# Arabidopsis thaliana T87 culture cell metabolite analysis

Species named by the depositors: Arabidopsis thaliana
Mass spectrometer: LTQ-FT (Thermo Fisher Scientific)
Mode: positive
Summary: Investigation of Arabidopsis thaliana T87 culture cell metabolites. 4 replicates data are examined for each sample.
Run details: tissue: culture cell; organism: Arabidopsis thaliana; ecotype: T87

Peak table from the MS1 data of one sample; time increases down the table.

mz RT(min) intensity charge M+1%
1218.445 20.26 2.9e5 1 19
1218.588 20.26 2.7e5 1 11
1066.639 20.26 2.4e5 - -
1066.389 20.26 2.0e5 - -
1421.354 20.26 7.2e4 2 98
1067.015 20.28 6.5e4 - -
1421.688 20.28 6.2e4 - -
820.740 20.32 5.8e4 3 99
1166.268 20.53 6.8e4 - -
1166.412 20.53 6.2e4 - -
1165.982 20.53 6.1e4 - -
1166.124 20.54 7.9e4 - -
741.225 20.85 1.1e6 1 35
1481.448 20.85 6.2e4 1 84
763.207 20.87 1.2e5 1 36
370.612 20.87 9.8e4 2 34
700.282 20.99 8.2e4 1 31
294.264 21.21 1.0e5 1 19
700.282 21.66 6.2e4 1 37
1064.511 21.75 5.9e4 1 59
1065.226 21.76 6.1e4 - -
1064.940 21.79 9.0e4 - -
1064.797 21.79 8.7e4 - -
1065.083 21.79 7.9e4 - -
570.219 21.79 7.1e4 1 30
1064.654 21.81 9.4e4 - -
931.948 21.81 7.3e4 - -
803.193 22.00 6.4e4 - -
294.264 22.04 7.2e4 - -
294.264 22.40 1.0e5 - -
294.264 22.63 9.6e4 - -
846.246 22.66 7.8e4 1 49
790.293 22.75 6.2e4 1 39
595.167 22.81 5.1e5 1 28
617.149 22.81 7.4e4 1 34
696.251 22.89 7.8e4 1 38
294.265 22.89 7.7e4 1 26
540.245 23.07 1.7e5 1 25
545.200 23.07 6.4e4 - -
1207.967 23.14 6.0e4 - -
